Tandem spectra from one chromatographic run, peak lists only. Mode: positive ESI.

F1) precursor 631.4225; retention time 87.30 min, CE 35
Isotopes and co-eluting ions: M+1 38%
mass/charge,Abundance
334.9163,3
595.3129,90
613.2786,100

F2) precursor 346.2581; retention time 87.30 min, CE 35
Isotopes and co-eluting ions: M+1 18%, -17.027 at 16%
mass/charge,Abundance
137.1261,6
149.1694,7
151.1638,12
155.0589,11
183.0091,10
193.1035,6
197.0419,7
209.2542,6
219.0708,8
223.1415,11
237.2821,10
253.1204,8
279.2600,31
287.8047,12
293.0544,9
297.1177,11
310.0074,41
310.9095,19
315.1739,10
328.1046,100
329.1473,38
339.9424,17

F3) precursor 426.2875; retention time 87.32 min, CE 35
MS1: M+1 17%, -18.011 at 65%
mass/charge,Abundance
128.9815,6
185.1634,7
197.9725,5
211.0305,8
213.1734,7
234.2007,5
247.1692,6
258.9992,7
266.1236,5
281.1047,20
287.0840,11
304.0175,8
318.0551,12
339.3834,12
340.2044,7
357.0561,14
384.9391,16
390.2839,9
395.4210,7
406.9934,6
408.1350,100
409.2012,11

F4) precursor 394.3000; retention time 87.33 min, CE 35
mass/charge,Abundance
168.1133,4
173.1745,11
180.9792,13
227.1787,6
229.2508,8
257.2168,7
277.0979,12
294.3396,6
305.1541,7
306.2108,4
313.2652,9
317.2938,9
323.3569,4
327.3488,5
330.8858,5
341.3814,14
348.2303,3
352.0980,6
353.1081,7
376.3175,100
377.2449,35

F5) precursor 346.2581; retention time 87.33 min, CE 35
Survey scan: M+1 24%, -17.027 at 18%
mass/charge,Abundance
129.0006,18
141.0786,12
183.1719,13
185.1603,7
208.9214,19
210.9446,32
213.2729,9
219.0374,7
227.1601,19
233.2878,10
234.8719,7
246.0165,11
261.2037,19
279.2741,100
281.2831,7
293.1747,29
297.0139,18
305.0206,16
310.3137,22
315.1273,23
328.3586,94
329.1252,80

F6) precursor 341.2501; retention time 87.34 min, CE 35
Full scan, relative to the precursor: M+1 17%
mass/charge,Abundance
307.3065,5
325.1930,100

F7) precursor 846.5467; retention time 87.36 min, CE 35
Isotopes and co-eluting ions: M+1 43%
mass/charge,Abundance
487.1869,5
516.5636,6
544.5308,5
688.5139,36
689.4226,40
727.8964,8
728.5688,24
729.5970,26
747.4597,3
792.3809,11
793.2206,6
810.5071,56
811.6440,58
828.4327,59
829.5219,100

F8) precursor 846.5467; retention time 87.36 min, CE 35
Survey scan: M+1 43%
mass/charge,Abundance
329.0726,14
639.5009,6
673.6373,10
689.5717,71
719.4569,16
728.4382,5
729.5879,15
730.4533,65
732.5487,11
737.4628,23
744.9586,14
770.6409,21
788.2197,10
793.1863,13
793.8822,22
794.7146,14
811.5774,65
812.6674,54
829.6452,43
830.4597,100
831.5405,12

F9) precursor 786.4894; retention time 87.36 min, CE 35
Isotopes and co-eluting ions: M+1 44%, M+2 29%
mass/charge,Abundance
413.1592,30
463.6612,69
545.7235,38
627.7281,22
645.4364,56
652.4741,19
692.4099,32
726.4456,44
740.3425,12
750.0563,87
750.8105,25
768.1500,100
768.8383,41

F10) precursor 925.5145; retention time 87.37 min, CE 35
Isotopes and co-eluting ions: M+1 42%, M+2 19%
mass/charge,Abundance
373.0397,17
429.0994,48
434.2207,23
490.0955,14
513.6040,26
562.3752,29
575.8887,30
613.4894,29
665.6121,19
752.1636,28
754.4116,24
763.4244,38
779.6093,16
787.2813,30
849.9956,23
854.9672,15
865.6032,100
890.3581,46
907.3466,79

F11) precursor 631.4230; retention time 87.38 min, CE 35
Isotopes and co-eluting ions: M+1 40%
mass/charge,Abundance
595.2780,75
613.3043,100

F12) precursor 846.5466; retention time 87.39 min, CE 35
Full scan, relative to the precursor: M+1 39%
mass/charge,Abundance
559.1481,4
688.4350,50
689.4804,30
728.4044,29
729.4377,19
759.4673,4
792.4466,10
793.4160,11
810.4862,42
811.4710,45
828.5526,100
829.4920,49

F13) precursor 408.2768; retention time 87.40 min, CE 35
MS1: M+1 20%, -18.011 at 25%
mass/charge,Abundance
143.1904,19
153.1841,11
168.9635,27
175.0922,11
191.0152,7
243.1608,10
248.1454,10
265.2853,39
271.2527,7
280.2216,15
286.9464,12
294.2856,12
299.2922,13
341.3553,100
345.9268,7
355.3683,35
359.1269,94
364.1813,13
372.8084,13
377.0338,27
384.9616,8
391.3170,71

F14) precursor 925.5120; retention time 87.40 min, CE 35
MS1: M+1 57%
mass/charge,Abundance
269.0810,9
369.2342,14
579.1818,13
581.3218,18
582.0400,18
596.5641,33
648.2514,63
738.9606,18
753.2064,55
879.9428,100
892.8553,34
907.1110,86

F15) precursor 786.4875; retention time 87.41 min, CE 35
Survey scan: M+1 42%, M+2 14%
mass/charge,Abundance
377.1805,5
378.9724,6
491.5620,4
501.6942,4
529.5355,5
591.2983,6
601.3392,7
609.6194,6
612.7313,4
619.4219,5
644.3458,6
645.2405,35
650.4363,5
652.2592,11
668.6375,9
672.7171,3
692.4260,11
710.0314,10
732.1337,17
750.3543,28
768.2859,100
769.0272,4

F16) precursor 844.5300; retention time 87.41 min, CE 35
mass/charge,Abundance
244.8925,10
275.1077,5
337.2099,5
493.0056,15
559.3383,8
604.0270,9
606.4991,13
617.2869,9
646.2012,11
646.8428,16
659.5494,10
700.4593,5
702.5859,6
704.5195,12
712.4800,21
726.5190,13
728.5635,9
744.6500,29
746.5237,36
808.4237,21
826.2538,100
827.0677,11

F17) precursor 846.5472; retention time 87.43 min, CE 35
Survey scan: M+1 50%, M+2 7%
mass/charge,Abundance
271.0985,3
516.4016,3
623.4982,3
671.8854,7
688.4354,36
689.4400,28
701.4271,5
728.5659,49
729.6744,21
746.4869,5
747.4466,5
792.5933,13
793.4436,4
810.4826,51
811.4927,55
828.4601,94
829.5060,100

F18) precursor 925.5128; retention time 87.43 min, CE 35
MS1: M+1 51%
mass/charge,Abundance
346.0234,29
422.8098,58
479.8158,20
485.0555,48
525.6097,19
579.3695,38
580.7034,43
581.6115,33
613.5126,62
665.6860,11
681.3151,42
721.8947,56
748.3555,100
767.5560,25
785.4846,72
875.5634,13
889.5557,14
907.6520,38

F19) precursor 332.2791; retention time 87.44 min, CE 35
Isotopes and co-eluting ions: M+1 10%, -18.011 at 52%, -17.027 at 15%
mass/charge,Abundance
151.1292,28
177.0385,7
178.0906,10
197.0180,9
199.0900,18
201.1473,11
220.1252,10
225.2212,11
237.2732,13
241.1816,9
243.1110,21
277.2520,14
283.0385,37
285.2415,12
286.3210,8
287.1279,12
296.0358,10
296.8581,51
302.1243,13
303.0911,11
314.3333,100
315.0981,77

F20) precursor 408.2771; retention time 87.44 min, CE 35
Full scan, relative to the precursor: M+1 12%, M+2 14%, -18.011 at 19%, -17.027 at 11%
mass/charge,Abundance
136.9268,7
149.1070,5
167.0668,3
210.9516,5
231.1585,5
233.1219,3
257.1320,10
261.2457,12
265.2700,5
292.2118,4
341.2698,29
343.4214,5
348.0579,9
356.2835,16
359.3850,16
361.2379,4
365.2740,6
366.8853,12
372.8440,18
376.7373,4
390.2994,100
391.2287,35

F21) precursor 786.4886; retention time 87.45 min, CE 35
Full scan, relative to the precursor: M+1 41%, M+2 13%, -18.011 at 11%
mass/charge,Abundance
463.4030,6
499.3036,6
511.8100,3
526.2477,6
545.3244,7
601.6890,8
627.4031,11
638.0171,8
645.7972,4
668.6088,21
670.1705,8
682.0615,13
700.5069,16
710.6215,4
719.5283,3
732.7753,7
742.1334,4
743.0260,7
750.4399,17
768.3097,100

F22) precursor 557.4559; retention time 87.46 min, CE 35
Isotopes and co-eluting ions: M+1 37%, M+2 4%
mass/charge,Abundance
271.1903,3
279.3376,5
317.1816,3
331.3226,4
383.4412,3
401.4301,3
407.3876,6
409.4394,5
415.3814,8
423.4384,7
437.5197,9
439.1278,3
441.5046,3
459.4757,4
465.5175,4
469.5115,3
473.3945,4
487.5493,8
501.5599,4
503.4577,13
521.5274,85
539.4794,100

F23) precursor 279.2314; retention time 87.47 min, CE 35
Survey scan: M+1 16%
mass/charge,Abundance
94.9644,12
122.9897,12
137.0871,11
138.0272,11
152.0443,10
161.9921,12
166.1704,17
179.1416,12
180.1084,18
181.0347,10
182.0135,12
192.1620,10
195.1273,10
196.1307,18
209.1932,13
210.1668,37
220.1624,12
223.0728,9
224.1057,24
244.2004,85
249.0756,15
262.3031,100

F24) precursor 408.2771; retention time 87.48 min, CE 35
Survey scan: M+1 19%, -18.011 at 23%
mass/charge,Abundance
123.0623,12
144.9870,10
153.0475,7
174.8615,8
196.8666,7
198.9033,6
232.8032,10
265.0824,16
280.9847,7
282.2177,5
307.2748,5
341.2859,52
343.1235,12
348.2271,9
355.3996,5
359.1082,26
366.3487,10
372.4397,17
373.1887,7
377.3130,6
390.2921,100
391.3410,42

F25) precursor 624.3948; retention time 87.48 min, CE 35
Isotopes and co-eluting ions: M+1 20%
mass/charge,Abundance
274.9070,4
368.7383,7
371.0914,6
391.2120,18
409.3518,47
427.2320,100
431.3955,5
441.5079,8
553.4920,3
566.1491,4
571.3048,7
572.3989,8
587.6285,7
589.4485,4
594.5586,6
605.3733,5
606.5241,14

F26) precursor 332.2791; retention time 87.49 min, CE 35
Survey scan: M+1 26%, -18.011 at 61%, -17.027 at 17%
mass/charge,Abundance
142.9849,8
191.1116,11
207.0811,11
210.8872,11
215.9433,10
224.1445,7
234.0878,13
236.9321,18
258.2250,10
264.2548,13
275.9220,18
279.1212,26
281.1289,13
283.0764,33
284.1600,9
284.9394,13
296.8570,27
301.0836,20
309.3118,8
314.2482,100
315.1180,60
328.0150,16

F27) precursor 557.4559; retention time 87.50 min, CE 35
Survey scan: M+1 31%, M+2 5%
mass/charge,Abundance
253.2809,3
293.3590,3
369.3945,5
387.4235,6
391.4474,3
409.3914,5
415.4988,6
416.7638,4
419.5074,5
421.3957,3
429.0139,3
447.4996,4
451.4631,4
455.4091,3
473.4601,9
487.3945,6
503.5526,11
521.4864,64
539.4653,100

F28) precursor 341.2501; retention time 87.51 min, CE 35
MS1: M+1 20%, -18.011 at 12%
mass/charge,Abundance
247.2567,8
299.2346,5
323.2386,100

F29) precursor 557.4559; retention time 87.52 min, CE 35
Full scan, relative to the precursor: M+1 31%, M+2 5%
mass/charge,Abundance
223.2352,9
372.8165,10
388.3353,10
401.1860,14
402.1248,8
405.3628,8
415.4489,18
423.4543,10
451.3691,16
460.2830,10
473.4241,16
475.3687,8
487.5112,32
493.5239,11
501.5572,20
503.7194,19
505.6018,8
521.4947,94
522.4987,75
523.3521,24
539.5173,96
540.5015,100

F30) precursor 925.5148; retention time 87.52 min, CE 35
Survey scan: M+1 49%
mass/charge,Abundance
420.0548,17
423.7994,13
580.6680,62
582.6462,12
584.9737,16
610.6931,81
616.8028,26
648.4636,37
806.3451,45
811.5264,30
848.3767,41
863.6419,35
867.6721,15
868.4838,36
874.4265,33
886.0331,29
908.8401,100
913.3902,32

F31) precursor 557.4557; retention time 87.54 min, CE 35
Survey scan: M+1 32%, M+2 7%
mass/charge,Abundance
377.3846,4
383.3738,4
387.3512,4
389.4115,3
415.5107,5
423.3494,3
433.4084,4
437.4055,5
451.3132,6
459.3893,4
469.5089,3
473.4521,5
503.4639,13
504.5786,3
521.4451,66
539.4623,100

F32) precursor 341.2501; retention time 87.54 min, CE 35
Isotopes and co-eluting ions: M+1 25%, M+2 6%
mass/charge,Abundance
247.2274,7
299.2564,4
305.1059,4
323.2316,100

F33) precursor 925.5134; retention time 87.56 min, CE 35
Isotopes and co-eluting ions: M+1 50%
mass/charge,Abundance
338.2841,18
422.1756,13
441.8096,14
447.4360,23
466.7181,8
525.4058,13
614.7330,34
625.9299,100
629.3100,11
663.0689,59
692.3492,17
706.0346,16
729.4940,24
750.7886,13
790.7217,27
793.5873,44
827.8890,13
868.3969,48
889.7812,18
908.4352,48

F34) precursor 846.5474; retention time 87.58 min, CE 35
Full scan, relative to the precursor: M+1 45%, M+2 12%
mass/charge,Abundance
688.4380,37
728.4459,42
730.1694,3
747.3181,4
792.4703,17
810.5325,52
828.4755,100

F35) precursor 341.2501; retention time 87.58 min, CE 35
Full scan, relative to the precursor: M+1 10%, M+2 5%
mass/charge,Abundance
247.1810,6
323.2924,100

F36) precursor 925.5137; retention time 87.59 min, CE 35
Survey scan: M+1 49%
mass/charge,Abundance
299.3166,45
539.6598,66
609.4077,15
666.6812,7
700.5098,49
716.0701,22
839.0099,100
848.6497,36
867.4517,35
904.9706,26
908.4633,93

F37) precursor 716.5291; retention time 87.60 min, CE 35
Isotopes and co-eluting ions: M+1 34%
mass/charge,Abundance
219.7882,25
321.9405,23
339.9371,17
353.4183,33
505.3417,49
573.7296,24
575.3447,14
579.6880,31
617.5923,29
699.5017,100

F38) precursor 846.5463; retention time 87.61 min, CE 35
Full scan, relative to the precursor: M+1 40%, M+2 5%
mass/charge,Abundance
688.5110,37
728.5502,54
792.4573,6
809.9236,3
810.5543,47
828.4727,100
829.1448,5

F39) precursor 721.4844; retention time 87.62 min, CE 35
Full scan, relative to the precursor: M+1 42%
mass/charge,Abundance
335.3676,93
348.7732,10
353.3535,72
391.2393,82
408.3022,15
409.3405,100
410.3757,13
563.2761,14
570.9947,9
577.9884,11
581.4035,39
603.3422,19
606.5958,8
607.5843,53
609.5926,11
619.4980,8
620.9161,12
621.5858,67
622.5493,8
638.7986,13
654.2901,10
703.2587,32

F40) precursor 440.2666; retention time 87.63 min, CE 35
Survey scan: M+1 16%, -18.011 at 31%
mass/charge,Abundance
129.8247,13
173.0253,12
184.1543,30
197.0628,23
199.2267,23
253.2015,33
290.9297,9
298.0125,16
309.1126,17
335.3110,23
348.0317,12
351.2388,18
353.3130,14
382.6965,14
390.9761,37
399.2702,32
404.2934,17
405.1266,11
409.1118,22
422.0002,100
423.2213,30
425.0599,21

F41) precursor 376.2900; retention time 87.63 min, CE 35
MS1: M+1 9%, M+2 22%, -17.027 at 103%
mass/charge,Abundance
151.0160,6
200.9001,4
223.0069,9
226.8224,4
247.1028,4
266.7411,8
295.1356,4
300.2463,4
307.0534,4
326.1538,5
327.1310,9
335.0107,18
341.3327,100
345.2021,10
358.2325,33
359.2776,20
362.9930,14

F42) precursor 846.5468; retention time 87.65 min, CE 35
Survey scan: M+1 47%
mass/charge,Abundance
646.3646,4
647.2771,3
688.5231,46
690.5376,3
728.4004,69
746.1885,5
792.4208,11
810.6855,63
827.9065,25
828.6309,100

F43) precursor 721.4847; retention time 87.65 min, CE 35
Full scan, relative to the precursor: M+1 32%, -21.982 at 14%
mass/charge,Abundance
335.3024,33
391.2977,32
391.9699,7
409.3948,65
581.5340,7
582.8401,15
595.5936,11
605.4965,20
607.5864,77
620.5322,5
621.4787,49
652.7783,7
702.5759,8
703.5379,100

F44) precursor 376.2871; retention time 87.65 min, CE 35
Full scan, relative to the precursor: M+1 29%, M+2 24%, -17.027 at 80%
mass/charge,Abundance
187.0486,9
207.1666,8
247.1101,8
292.3097,6
301.1547,3
310.9651,8
323.2139,5
331.6749,5
341.2513,100
345.2971,13
355.3205,4
358.0264,3
358.9830,72

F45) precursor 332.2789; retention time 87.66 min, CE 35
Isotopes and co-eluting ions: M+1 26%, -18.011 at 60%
mass/charge,Abundance
127.1191,11
165.1485,8
180.8427,7
203.0592,13
213.1596,7
217.9860,22
237.0531,13
251.0213,7
253.0529,6
254.9056,17
261.2644,9
275.3082,6
279.2842,18
283.1086,26
284.2767,15
288.2155,20
290.7839,16
296.2090,26
300.9539,9
314.0338,38
315.1867,100
330.3707,8

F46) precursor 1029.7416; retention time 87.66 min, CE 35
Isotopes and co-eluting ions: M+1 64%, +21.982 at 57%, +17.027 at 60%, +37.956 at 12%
mass/charge,Abundance
550.9742,65
625.2620,100
872.0229,72
899.0996,41

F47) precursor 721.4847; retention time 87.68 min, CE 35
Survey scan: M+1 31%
mass/charge,Abundance
335.3972,55
353.3470,42
354.4050,10
391.3667,100
392.3911,7
403.3004,5
409.4103,66
481.4364,15
563.5609,39
564.4949,5
581.4905,15
595.5659,15
606.7740,8
607.5533,22
608.5002,6
621.2705,61
622.1523,7
637.6077,9
675.2998,5
676.6710,5
701.8505,7
703.6346,6

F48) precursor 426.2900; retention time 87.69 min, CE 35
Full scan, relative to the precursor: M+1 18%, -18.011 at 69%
mass/charge,Abundance
165.9858,12
239.2435,8
262.1584,7
265.2621,11
289.3203,5
303.9035,6
339.3740,15
346.1371,4
358.1310,4
376.1313,17
383.2788,4
385.2490,5
391.2034,16
398.7082,5
407.4224,13
408.3286,100

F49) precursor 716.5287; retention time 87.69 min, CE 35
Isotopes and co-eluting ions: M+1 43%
mass/charge,Abundance
211.0137,10
343.3603,8
349.3577,12
351.4134,14
405.2524,10
487.4218,8
504.8810,27
541.8715,18
543.2101,6
545.3942,20
591.5975,15
596.4780,16
619.5247,14
631.4395,7
632.3769,6
671.4883,8
673.5588,24
679.3814,7
682.4111,17
689.1246,22
699.3558,100
700.2242,28

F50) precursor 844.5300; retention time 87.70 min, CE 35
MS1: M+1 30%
mass/charge,Abundance
401.4456,14
523.4515,18
535.2247,17
646.4711,70
672.4162,16
710.5320,13
712.3179,12
726.3141,82
728.1443,12
732.1655,20
744.5374,34
746.5521,84
766.2638,15
781.6000,22
784.8412,15
786.6485,49
797.8259,24
806.3732,27
808.2446,11
826.0309,81
826.7003,100
831.2436,22

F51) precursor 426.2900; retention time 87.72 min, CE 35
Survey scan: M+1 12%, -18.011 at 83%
mass/charge,Abundance
205.0446,28
245.0565,6
265.9711,9
268.9760,4
316.8651,9
329.3510,6
352.9451,6
360.3678,8
368.2838,5
380.1310,21
385.8196,19
390.3199,26
391.9732,24
408.0365,100
408.7005,42

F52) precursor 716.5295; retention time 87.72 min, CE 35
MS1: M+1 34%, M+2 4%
mass/charge,Abundance
217.0406,14
351.2999,16
379.6821,18
386.9865,17
424.4380,11
505.1705,19
506.7756,10
509.3646,19
510.1370,11
543.3708,10
545.4418,29
603.6498,17
635.7059,9
655.7957,13
662.6612,9
673.7581,11
681.6038,25
682.4335,12
685.9896,9
699.3994,100
700.4172,9
711.6658,14

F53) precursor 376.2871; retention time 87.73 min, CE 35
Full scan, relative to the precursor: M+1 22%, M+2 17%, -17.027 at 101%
mass/charge,Abundance
199.0700,6
204.9734,8
208.9225,11
220.9555,8
225.1401,7
252.7377,8
271.1471,10
272.0362,8
273.2175,18
278.1351,23
289.8986,13
291.2746,7
317.2922,13
323.1185,20
326.9863,28
333.0696,22
335.0374,27
341.1397,100
341.7784,6
345.1819,8
358.2636,45
358.8699,25

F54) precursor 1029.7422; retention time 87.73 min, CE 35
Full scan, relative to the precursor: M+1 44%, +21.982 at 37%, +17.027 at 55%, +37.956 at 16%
mass/charge,Abundance
423.0981,28
607.8235,32
612.4681,16
631.6571,44
655.5403,100
832.7399,17
960.2361,32
970.6616,12
976.0039,15
993.1316,39

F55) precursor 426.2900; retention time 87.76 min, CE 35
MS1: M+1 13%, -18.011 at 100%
mass/charge,Abundance
148.9287,11
179.0705,7
186.9584,16
213.1753,7
227.0104,7
244.0114,7
272.1606,9
289.0658,6
322.9141,16
339.2789,19
355.0661,9
357.1234,10
372.8205,10
377.0824,20
380.6763,9
384.8860,15
391.0048,15
394.7790,9
395.3914,9
406.6815,9
408.3375,100
409.4174,24

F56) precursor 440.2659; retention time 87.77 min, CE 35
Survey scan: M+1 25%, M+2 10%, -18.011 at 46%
mass/charge,Abundance
132.9142,5
138.9215,5
175.2265,14
185.1634,6
218.7788,7
227.2248,8
236.7700,4
308.1201,4
339.0691,14
351.8603,4
353.4374,24
357.2229,7
365.1054,4
372.8289,4
391.1617,6
393.2104,8
394.0796,13
405.1013,28
409.3791,19
411.9791,4
422.1517,100
423.1209,6

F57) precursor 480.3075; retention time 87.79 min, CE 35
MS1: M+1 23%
mass/charge,Abundance
339.4185,53
418.7896,4
419.4622,5
462.1890,100
463.0649,5

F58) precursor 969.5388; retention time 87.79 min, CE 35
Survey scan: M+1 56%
mass/charge,Abundance
316.3174,16
331.2592,22
341.2982,47
383.2285,14
639.9373,17
725.3800,10
743.5230,19
762.7208,19
771.5965,31
806.5792,100
833.6349,22
839.5880,38
857.5412,24
869.6106,31
889.0782,51
905.0633,37
933.5847,60

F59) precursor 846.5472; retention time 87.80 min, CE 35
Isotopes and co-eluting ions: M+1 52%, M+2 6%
mass/charge,Abundance
475.8688,6
477.1951,4
535.3720,8
688.4697,42
689.6310,20
690.6238,3
702.7920,4
728.3649,71
729.3907,72
730.0101,9
731.5244,6
747.9081,6
793.3336,21
810.5878,58
811.5012,59
828.4260,100
829.4929,69
832.5519,6

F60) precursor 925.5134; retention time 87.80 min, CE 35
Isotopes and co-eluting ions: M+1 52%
mass/charge,Abundance
583.2818,13
699.2690,95
730.1690,59
775.4173,100
779.3163,54
798.2870,13
811.1033,12
854.9639,15
867.4045,71
871.7253,13
888.5794,20
903.4716,47
907.7424,30

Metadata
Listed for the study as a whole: food metagenome, blank sample
Instrument: LTQ-FT (Thermo Fisher Scientific)
Run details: food: Tofu; organism: food metagenome
Study: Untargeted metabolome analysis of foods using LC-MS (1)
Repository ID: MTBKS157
